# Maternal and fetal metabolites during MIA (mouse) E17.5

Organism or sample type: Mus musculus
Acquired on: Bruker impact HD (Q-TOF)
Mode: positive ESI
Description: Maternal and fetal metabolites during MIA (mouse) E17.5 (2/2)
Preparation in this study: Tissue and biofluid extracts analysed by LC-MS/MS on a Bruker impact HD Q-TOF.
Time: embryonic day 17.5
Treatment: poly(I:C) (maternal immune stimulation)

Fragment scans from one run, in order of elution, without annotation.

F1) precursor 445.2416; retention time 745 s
80.9465 | 322
90.9730 | 91
184.8895 | 102
216.9239 | 176
259.1241 | 85
341.1964 | 134
376.9970 | 97
389.0015 | 77
399.2410 | 171
414.8360 | 94
418.7499 | 105
443.2767 | 194
443.3194 | 253
445.2407 | 999

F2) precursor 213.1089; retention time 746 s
106.0611 | 55
130.0844 | 172
141.0898 | 61
170.1910 | 55
192.9657 | 74
195.1280 | 63
213.1093 | 999

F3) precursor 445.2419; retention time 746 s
107.9656 | 154
190.8972 | 53
251.0448 | 48
256.9225 | 48
277.0421 | 59
301.0299 | 46
353.1756 | 53
380.4062 | 55
399.2362 | 71
399.9237 | 53
443.2319 | 68
443.2777 | 60
443.3292 | 373
445.2455 | 999

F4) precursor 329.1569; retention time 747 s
90.9789 | 91
153.1294 | 113
162.9086 | 113
175.9480 | 97
208.9123 | 84
212.0241 | 78
230.8932 | 81
263.0491 | 74
263.1620 | 107
281.9052 | 197
283.1532 | 181
284.8166 | 133
290.2485 | 81
329.1560 | 999

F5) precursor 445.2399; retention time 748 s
80.9486 | 62
90.9736 | 93
107.9651 | 87
158.9623 | 41
184.8884 | 52
185.9002 | 69
216.9203 | 46
218.9232 | 52
279.8286 | 44
342.1975 | 39
399.2340 | 111
443.2820 | 78
443.3351 | 132
445.2343 | 999

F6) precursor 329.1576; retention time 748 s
90.9753 | 99
107.9681 | 160
213.8833 | 108
235.8956 | 104
265.8860 | 82
281.8858 | 134
281.9193 | 82
282.2817 | 208
283.1502 | 156
286.9818 | 99
308.8393 | 87
324.9844 | 87
327.1689 | 104
329.1554 | 999

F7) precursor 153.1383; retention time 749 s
110.0960 | 55
125.0784 | 194
135.9278 | 118
153.1368 | 999

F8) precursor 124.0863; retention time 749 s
83.0598 | 19
124.0863 | 999

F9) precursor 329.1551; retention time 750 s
126.1037 | 56
135.0063 | 72
162.9033 | 86
165.9276 | 75
173.1070 | 56
174.9949 | 56
180.9257 | 67
212.8881 | 56
216.9240 | 81
263.8790 | 70
281.9001 | 86
283.8982 | 113
327.1799 | 70
329.1571 | 999

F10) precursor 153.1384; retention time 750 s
135.9281 | 111
153.1400 | 999

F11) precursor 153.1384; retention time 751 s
110.0699 | 77
112.0918 | 87
116.9814 | 70
124.0883 | 63
133.9753 | 97
137.0954 | 80
153.1362 | 999

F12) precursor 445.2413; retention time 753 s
80.9444 | 84
91.0621 | 46
165.0425 | 53
184.8993 | 38
191.1080 | 63
274.8840 | 47
280.8677 | 38
326.8619 | 38
399.2333 | 122
400.2460 | 50
409.0164 | 44
443.3009 | 189
443.3369 | 206
445.2374 | 999

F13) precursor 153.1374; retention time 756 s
94.8958 | 59
113.1050 | 69
125.0826 | 64
153.1368 | 999

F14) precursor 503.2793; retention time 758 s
107.9675 | 97
109.1012 | 69
158.0803 | 110
180.0743 | 100
222.9828 | 100
295.1837 | 77
361.1714 | 97
378.9969 | 66
388.9687 | 84
399.2333 | 92
434.0544 | 84
457.2767 | 192
501.3603 | 266
503.2831 | 999

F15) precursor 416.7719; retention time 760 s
80.9466 | 999
82.9436 | 387
122.9358 | 112
184.8919 | 99
184.9817 | 86
190.9035 | 126
206.8964 | 79
225.0228 | 93
248.8803 | 126
261.9047 | 106
296.7864 | 89
301.7972 | 99
399.3236 | 93
415.2330 | 119

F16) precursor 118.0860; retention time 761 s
117.9752 | 63
118.0850 | 999
118.1215 | 137

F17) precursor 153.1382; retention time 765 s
139.0735 | 124
153.1385 | 999

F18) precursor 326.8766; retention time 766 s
90.9771 | 999
101.1163 | 202
158.9648 | 651
184.8811 | 164
208.9132 | 183
236.9642 | 171
237.8928 | 215
238.8781 | 209
261.8964 | 683
263.8922 | 411
279.9066 | 164
283.1533 | 398
284.2957 | 171
325.2723 | 234

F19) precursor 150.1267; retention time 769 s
80.9502 | 161
82.9433 | 69
109.0734 | 151
133.0774 | 53
147.9557 | 69
150.1254 | 999

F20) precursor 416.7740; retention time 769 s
80.9470 | 999
82.9433 | 85
90.9772 | 82
184.8490 | 92
192.8986 | 78
208.8931 | 85
208.9178 | 82
242.8407 | 78
248.8633 | 92
293.8839 | 82
329.1073 | 117
369.8179 | 78
374.1294 | 89
415.2245 | 178

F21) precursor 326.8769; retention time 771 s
90.9750 | 802
96.0405 | 254
135.0039 | 254
158.9247 | 221
158.9623 | 868
173.1116 | 237
178.9233 | 221
244.1209 | 295
261.8943 | 999
279.9007 | 614
283.1627 | 213
284.9065 | 393
286.9753 | 213
325.3475 | 303

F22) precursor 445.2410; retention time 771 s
80.9493 | 83
90.9786 | 70
107.9595 | 79
206.8915 | 40
216.9223 | 103
329.1760 | 42
341.1920 | 73
399.2321 | 110
400.2439 | 42
404.1273 | 47
404.9802 | 67
443.2985 | 97
443.3301 | 179
445.2418 | 999

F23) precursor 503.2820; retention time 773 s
87.0438 | 61
162.9949 | 61
166.0916 | 48
172.9356 | 52
190.0151 | 52
216.9271 | 122
265.2218 | 50
326.7933 | 61
335.2634 | 78
436.9961 | 52
455.0264 | 55
457.2805 | 76
501.3088 | 190
503.2807 | 999

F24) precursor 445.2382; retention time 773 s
90.9713 | 151
115.0727 | 56
158.9589 | 72
216.9230 | 70
242.8566 | 60
276.8933 | 67
277.0668 | 58
341.1899 | 90
399.2327 | 290
400.2321 | 86
400.7078 | 65
443.2898 | 121
443.3347 | 299
445.2391 | 999

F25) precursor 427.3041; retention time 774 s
90.9759 | 457
132.9838 | 68
158.9623 | 80
163.0029 | 83
171.0086 | 100
256.8220 | 128
256.8997 | 77
258.8871 | 68
276.9039 | 68
288.8316 | 137
373.2010 | 71
425.2175 | 94
425.3674 | 80
427.3019 | 999

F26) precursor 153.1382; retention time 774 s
133.9325 | 69
153.1381 | 999

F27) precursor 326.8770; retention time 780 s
82.9457 | 177
90.9768 | 999
135.0059 | 290
158.9678 | 379
159.1158 | 266
160.9761 | 274
207.0784 | 177
215.8362 | 185
263.8936 | 177
277.1391 | 210
279.9077 | 242
283.9212 | 169
285.8237 | 242
325.2653 | 185

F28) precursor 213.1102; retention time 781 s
120.0467 | 85
125.0585 | 80
130.0824 | 205
169.0994 | 165
171.0392 | 80
174.9530 | 100
198.1011 | 95
213.1117 | 999

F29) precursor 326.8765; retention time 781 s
90.9777 | 657
117.9551 | 201
132.9918 | 295
158.9204 | 181
158.9451 | 181
158.9657 | 999
209.1660 | 255
210.8782 | 322
261.8703 | 255
261.8875 | 248
279.8479 | 181
279.9079 | 402
284.1696 | 188
325.1993 | 322

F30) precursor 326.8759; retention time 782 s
90.9766 | 999
158.9632 | 179
160.0375 | 124
192.8677 | 132
208.9596 | 149
228.9102 | 120
256.8929 | 179
257.8594 | 137
261.8913 | 252
263.8891 | 154
279.8463 | 175
279.9031 | 290
284.9122 | 162
291.9642 | 120

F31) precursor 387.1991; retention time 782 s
80.9459 | 126
132.9845 | 37
138.0621 | 53
216.9190 | 126
230.0297 | 48
341.1958 | 108
347.0295 | 47
357.8150 | 66
360.1946 | 53
361.9808 | 45
366.0842 | 58
385.2572 | 246
385.3150 | 38
387.1957 | 999

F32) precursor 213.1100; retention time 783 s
83.0218 | 80
130.0791 | 230
170.1884 | 175
173.0981 | 58
213.1094 | 999

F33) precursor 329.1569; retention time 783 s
80.9479 | 718
90.9600 | 473
90.9750 | 894
132.9859 | 386
135.0077 | 438
158.9622 | 438
162.9095 | 981
190.9039 | 631
244.1233 | 350
262.8931 | 473
263.8842 | 999
283.9093 | 666
284.8086 | 350
286.9918 | 368

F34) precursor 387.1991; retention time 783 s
80.9469 | 88
131.0878 | 68
133.0674 | 49
201.0591 | 43
216.9226 | 86
218.8765 | 82
218.9231 | 43
249.0725 | 43
262.9273 | 51
283.1486 | 53
326.8088 | 55
379.7654 | 47
385.2532 | 461
387.1970 | 999

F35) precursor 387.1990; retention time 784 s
80.9440 | 173
82.9463 | 71
163.0053 | 106
184.8861 | 132
216.9015 | 57
216.9184 | 102
217.9210 | 75
218.9211 | 83
299.0637 | 63
341.1902 | 136
384.9871 | 65
385.1486 | 67
385.2579 | 435
387.2009 | 999

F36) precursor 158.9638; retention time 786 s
90.9766 | 999
108.9890 | 39
135.9332 | 58
158.9639 | 126

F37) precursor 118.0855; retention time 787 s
76.9331 | 71
118.0841 | 999

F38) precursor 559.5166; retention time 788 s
183.0664 | 19
216.9236 | 26
222.8636 | 31
256.8210 | 23
257.0544 | 21
342.7723 | 21
363.2241 | 20
488.2049 | 19
496.0633 | 21
515.3299 | 22
554.2331 | 27
556.8601 | 19
557.3791 | 24
559.5156 | 999

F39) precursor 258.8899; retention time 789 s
84.0455 | 95
86.0980 | 104
90.9756 | 999
91.9797 | 85
103.0935 | 133
130.0849 | 90
134.0182 | 95
188.0032 | 109
190.9034 | 95
213.0109 | 90
240.2679 | 85
249.9130 | 142
257.1281 | 194
257.2495 | 133

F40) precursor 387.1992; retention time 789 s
80.9464 | 139
107.9703 | 48
135.0029 | 60
184.8847 | 64
216.9218 | 137
218.9146 | 93
258.9159 | 48
268.9973 | 46
324.2981 | 52
341.1961 | 107
385.2001 | 56
385.2592 | 274
385.3057 | 85
387.1976 | 999

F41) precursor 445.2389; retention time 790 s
80.9459 | 79
82.9446 | 56
107.9713 | 56
206.8964 | 98
216.9231 | 123
218.9210 | 111
226.9478 | 81
262.9503 | 65
285.1382 | 71
399.2402 | 108
443.2537 | 100
443.3221 | 94
443.3532 | 69
445.2418 | 999

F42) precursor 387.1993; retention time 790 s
82.9455 | 41
136.0533 | 46
216.9232 | 109
286.7919 | 37
302.8257 | 36
306.9679 | 51
317.0079 | 37
342.7409 | 37
344.9968 | 40
347.2536 | 35
382.6726 | 36
385.1637 | 35
385.2560 | 283
387.1964 | 999

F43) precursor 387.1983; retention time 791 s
80.9475 | 33
129.0268 | 29
135.0033 | 48
192.9682 | 29
217.0730 | 34
218.9115 | 53
230.9679 | 38
325.0099 | 34
326.8547 | 30
327.3424 | 38
340.2132 | 29
385.2102 | 58
385.2600 | 250
387.1987 | 999

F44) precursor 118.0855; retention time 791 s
116.9702 | 306
117.0650 | 191
117.9576 | 56
118.0854 | 999
118.1197 | 61

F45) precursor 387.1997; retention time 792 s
80.9471 | 155
90.9750 | 103
168.0550 | 38
184.8920 | 61
210.0863 | 38
216.9214 | 98
252.8875 | 45
283.1606 | 51
319.0271 | 42
322.3294 | 48
341.1976 | 118
357.9037 | 40
385.2594 | 288
387.2003 | 999

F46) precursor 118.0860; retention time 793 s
76.0384 | 86
118.0848 | 999

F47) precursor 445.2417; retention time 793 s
80.9470 | 62
90.9766 | 97
191.9013 | 36
206.8844 | 51
210.8808 | 33
226.9467 | 42
256.9856 | 36
300.8095 | 40
310.9781 | 35
368.9575 | 36
399.2307 | 125
443.2746 | 38
443.3318 | 165
445.2421 | 999

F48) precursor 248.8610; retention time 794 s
78.0295 | 95
80.9473 | 999
82.9421 | 55
85.9773 | 55
139.9772 | 63
165.1188 | 87
184.9771 | 79
187.1005 | 126
193.0694 | 142
214.9082 | 115
247.1282 | 71

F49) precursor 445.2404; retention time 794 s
80.9454 | 85
162.9087 | 49
162.9941 | 38
184.8893 | 52
191.9030 | 45
259.7982 | 42
277.1799 | 61
318.9088 | 49
330.9864 | 49
341.1985 | 58
399.2283 | 59
408.7148 | 45
443.2820 | 96
445.2387 | 999

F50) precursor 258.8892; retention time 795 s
90.9746 | 999
91.9832 | 47
153.1613 | 65
171.0994 | 65
199.7845 | 39
213.2576 | 124
214.1642 | 88
257.0990 | 57
257.1354 | 111

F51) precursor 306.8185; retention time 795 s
80.9479 | 999
81.0476 | 106
85.1007 | 83
90.9701 | 114
136.8281 | 106
138.9065 | 193
140.0723 | 98
140.9010 | 83
140.9526 | 138
177.0137 | 83
190.9000 | 114
304.9836 | 173
305.1510 | 98
305.1773 | 153

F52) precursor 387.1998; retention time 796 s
80.9471 | 104
121.9930 | 39
216.9165 | 85
218.9205 | 80
273.0962 | 45
275.1479 | 45
283.1536 | 40
304.9937 | 42
332.2538 | 47
346.9778 | 45
384.9644 | 39
385.1823 | 54
385.2596 | 504
387.1988 | 999

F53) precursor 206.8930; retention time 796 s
80.9469 | 999
82.9461 | 79
121.0754 | 133
147.9659 | 104
148.9823 | 87
161.0555 | 91
165.1102 | 174
182.9767 | 120

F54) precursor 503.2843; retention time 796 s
90.9759 | 66
172.9829 | 79
255.0353 | 68
274.8800 | 70
322.1716 | 77
324.0334 | 68
330.8790 | 68
438.9323 | 77
457.2767 | 72
458.2812 | 144
496.8684 | 87
501.3103 | 125
501.5184 | 83
503.2828 | 999

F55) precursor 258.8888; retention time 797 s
90.9772 | 999
138.9055 | 103
164.1184 | 90
215.8749 | 86
228.1134 | 66
241.2131 | 70
256.2629 | 103
257.1401 | 70
257.1701 | 53
257.2110 | 74

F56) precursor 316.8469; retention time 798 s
80.9477 | 999
82.9438 | 59
90.9671 | 91
134.9978 | 82
140.8991 | 69
148.9347 | 196
150.9300 | 65
153.9359 | 124
190.9010 | 186
200.9565 | 78
208.9088 | 78
248.8916 | 82
271.0121 | 65
274.2192 | 75

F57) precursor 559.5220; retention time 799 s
80.9479 | 46
87.0433 | 88
200.9675 | 51
226.9481 | 70
293.7054 | 46
332.3875 | 43
375.9917 | 42
457.2832 | 80
490.9824 | 42
516.3162 | 44
527.0725 | 58
556.3607 | 59
557.3874 | 43
559.5210 | 999

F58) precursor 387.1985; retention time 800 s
80.9443 | 107
90.9726 | 51
118.9699 | 68
135.0014 | 62
137.9740 | 49
220.9360 | 62
258.9257 | 53
270.9294 | 57
311.1374 | 51
341.1954 | 173
362.7788 | 66
381.9772 | 62
385.2504 | 388
387.1991 | 999

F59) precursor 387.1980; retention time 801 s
80.9457 | 145
90.9788 | 109
211.1788 | 68
216.9189 | 203
233.0003 | 72
254.9617 | 58
283.1495 | 72
300.2346 | 70
341.1652 | 62
341.1956 | 105
385.1422 | 78
385.1782 | 88
385.2545 | 436
387.2019 | 999

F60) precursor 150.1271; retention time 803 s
80.9474 | 417
82.9446 | 78
92.0569 | 59
133.0698 | 72
150.1261 | 999

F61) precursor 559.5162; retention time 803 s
135.0039 | 36
161.0225 | 35
192.9237 | 53
200.9554 | 37
204.0251 | 45
216.9239 | 49
226.9568 | 64
274.8766 | 55
420.8839 | 45
457.2682 | 43
489.8341 | 35
516.3229 | 72
556.3628 | 36
559.5181 | 999

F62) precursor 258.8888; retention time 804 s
90.9749 | 999
132.9928 | 49
190.8988 | 70
198.8672 | 78
198.9771 | 95
200.8601 | 82
203.9569 | 74
257.1353 | 111
257.1702 | 103

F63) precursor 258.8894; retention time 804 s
82.9438 | 87
90.9756 | 999
91.9772 | 118
140.1156 | 105
140.9031 | 87
184.1854 | 70
190.8420 | 113
190.9037 | 118
213.0128 | 153
217.0669 | 83
257.1209 | 87
257.1533 | 122

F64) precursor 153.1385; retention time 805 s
113.1086 | 68
153.1375 | 999

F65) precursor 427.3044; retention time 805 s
82.9417 | 54
90.9773 | 170
140.9003 | 77
184.8904 | 75
190.9019 | 52
242.8479 | 75
249.0840 | 68
258.8266 | 52
302.2134 | 59
311.0684 | 82
342.7322 | 52
371.2379 | 59
384.9620 | 57
427.3035 | 999

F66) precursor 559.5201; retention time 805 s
88.0473 | 29
147.0014 | 29
218.9227 | 33
223.8058 | 37
387.1410 | 39
392.8101 | 43
458.3043 | 44
471.1079 | 29
515.2916 | 34
556.3107 | 37
556.3660 | 45
556.4040 | 41
557.3742 | 31
559.5177 | 999

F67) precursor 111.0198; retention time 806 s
88.0052 | 161
88.9659 | 153
97.0087 | 999
100.0134 | 266
106.0155 | 967
107.0113 | 169

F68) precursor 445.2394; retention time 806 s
80.9449 | 62
90.9762 | 28
134.9808 | 31
184.8858 | 34
206.8968 | 43
216.9223 | 172
218.9230 | 65
264.9482 | 43
336.9791 | 34
341.1958 | 36
389.1659 | 31
407.0420 | 45
443.2940 | 155
445.2422 | 999

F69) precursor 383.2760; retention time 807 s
76.0754 | 88
80.9451 | 73
90.9773 | 82
149.0542 | 73
157.1376 | 82
167.1428 | 82
203.1365 | 82
216.9230 | 301
226.9468 | 97
341.2022 | 76
364.9777 | 88
366.2124 | 85
381.2613 | 134
383.2737 | 999

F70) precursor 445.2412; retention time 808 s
80.9477 | 41
90.9747 | 55
107.9650 | 67
158.9532 | 59
216.8906 | 46
216.9197 | 82
270.9154 | 49
304.7931 | 41
364.9792 | 41
399.2276 | 94
400.7470 | 52
443.2939 | 71
443.3316 | 135
445.2410 | 999

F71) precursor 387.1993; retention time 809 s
80.9473 | 228
82.9452 | 87
90.9740 | 87
117.0580 | 69
216.9219 | 260
259.0992 | 78
268.9167 | 62
341.1975 | 64
343.7642 | 69
379.9376 | 69
384.9503 | 71
385.2141 | 228
385.2497 | 350
387.1982 | 999

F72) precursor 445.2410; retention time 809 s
80.9454 | 106
90.9757 | 77
190.9224 | 44
206.8995 | 44
216.9224 | 90
249.1136 | 48
274.8747 | 54
341.1965 | 53
378.9269 | 51
399.2371 | 65
437.9825 | 49
443.2875 | 109
443.3364 | 118
445.2421 | 999

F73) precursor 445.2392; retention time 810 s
80.9449 | 176
185.0614 | 47
188.0241 | 53
190.8975 | 106
206.8943 | 149
216.9211 | 87
218.9309 | 124
275.0397 | 86
341.1842 | 47
399.2425 | 80
443.1977 | 49
443.2525 | 58
443.3022 | 164
445.2376 | 999

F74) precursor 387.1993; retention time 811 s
80.9476 | 122
90.9744 | 40
158.9614 | 36
174.9973 | 40
216.9156 | 59
218.9164 | 59
221.8662 | 34
250.2495 | 55
341.1929 | 155
385.0853 | 46
385.1887 | 44
385.2551 | 284
385.2862 | 133
387.1980 | 999

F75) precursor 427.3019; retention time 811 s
80.9481 | 86
90.9780 | 196
140.9073 | 52
140.9725 | 99
158.9722 | 47
162.9948 | 118
186.8830 | 49
190.9035 | 114
226.9550 | 166
256.8282 | 49
293.2124 | 60
298.8753 | 47
369.2332 | 52
427.3019 | 999

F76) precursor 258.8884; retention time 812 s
80.9458 | 60
90.9763 | 999
122.9701 | 57
132.9878 | 60
190.9045 | 55
197.1259 | 60
204.1175 | 66
216.0767 | 34
257.0130 | 66
257.0604 | 75
257.1391 | 313
257.2588 | 55

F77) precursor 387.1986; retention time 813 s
80.9478 | 74
82.9446 | 124
90.9709 | 39
150.9297 | 44
216.9245 | 149
218.9194 | 80
227.0905 | 46
290.9714 | 41
297.0272 | 57
322.9930 | 78
341.1964 | 128
367.0716 | 47
385.2564 | 466
387.1992 | 999

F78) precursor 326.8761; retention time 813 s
80.9445 | 131
90.9755 | 862
134.9961 | 229
158.9655 | 999
190.0427 | 131
190.9075 | 115
210.9434 | 136
216.9197 | 246
256.9911 | 126
258.9451 | 142
259.1307 | 109
261.8932 | 240
283.1566 | 273
325.2756 | 109

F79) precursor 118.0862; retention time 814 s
116.9457 | 136
116.9726 | 197
118.0865 | 999
118.1182 | 70

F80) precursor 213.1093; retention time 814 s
111.1151 | 60
130.0896 | 57
131.0868 | 57
146.0620 | 54
166.0682 | 68
197.9859 | 49
213.1111 | 999

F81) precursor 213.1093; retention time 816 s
106.0648 | 97
130.0855 | 200
147.0001 | 66
170.1987 | 197
195.0722 | 66
195.1273 | 75
213.1101 | 999

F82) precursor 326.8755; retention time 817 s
80.9453 | 252
90.9767 | 999
158.9664 | 850
228.8915 | 103
232.9132 | 121
252.9136 | 112
261.1355 | 135
261.8980 | 168
279.9085 | 140
285.8902 | 103
304.8953 | 103
308.9372 | 112
325.2078 | 112
325.2770 | 121

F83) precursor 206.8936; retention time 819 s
80.9466 | 999
82.9417 | 67
90.9753 | 71
101.0558 | 109
165.1204 | 163
191.0273 | 96

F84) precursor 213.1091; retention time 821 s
96.9169 | 129
130.0854 | 285
170.1722 | 59
213.1109 | 999

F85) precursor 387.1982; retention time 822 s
80.9469 | 110
82.9461 | 65
90.9767 | 149
135.0036 | 87
151.0252 | 40
190.9019 | 65
200.8667 | 40
216.9162 | 101
218.9212 | 81
260.9478 | 44
341.1945 | 65
385.2075 | 74
385.2545 | 543
387.1996 | 999

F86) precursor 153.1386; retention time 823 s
124.0895 | 104
153.1396 | 999

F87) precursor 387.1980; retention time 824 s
82.9417 | 67
87.0429 | 57
115.9606 | 47
207.1471 | 37
216.9193 | 92
229.1598 | 47
304.9738 | 54
316.9821 | 37
332.9493 | 36
342.1992 | 42
342.9648 | 36
348.8910 | 37
385.2497 | 392
387.1983 | 999

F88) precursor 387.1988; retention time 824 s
80.9432 | 63
82.9434 | 111
90.9763 | 141
132.9893 | 88
148.9234 | 58
208.9590 | 75
216.9193 | 156
218.9210 | 121
271.1103 | 55
283.1488 | 58
341.1679 | 141
342.1996 | 81
385.2545 | 644
387.1977 | 999

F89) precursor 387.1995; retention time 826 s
80.9488 | 92
82.9356 | 40
90.9761 | 59
162.9967 | 23
171.9750 | 34
216.9250 | 91
217.0792 | 32
218.8638 | 26
283.1454 | 40
318.9986 | 47
341.1143 | 34
341.2054 | 83
385.2581 | 428
387.1950 | 999

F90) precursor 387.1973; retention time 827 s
80.9488 | 98
90.9763 | 182
134.9982 | 53
160.9451 | 83
191.8586 | 53
216.9181 | 201
218.9245 | 71
221.0159 | 56
226.9526 | 60
341.1297 | 62
341.1902 | 56
385.1735 | 88
385.2542 | 360
387.1981 | 999

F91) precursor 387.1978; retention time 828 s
90.9795 | 47
135.0055 | 62
217.9305 | 43
218.9160 | 41
220.9509 | 47
251.0524 | 45
265.9640 | 37
283.9588 | 56
341.1900 | 152
376.9778 | 45
384.7981 | 52
385.2554 | 483
385.2887 | 198
387.2004 | 999
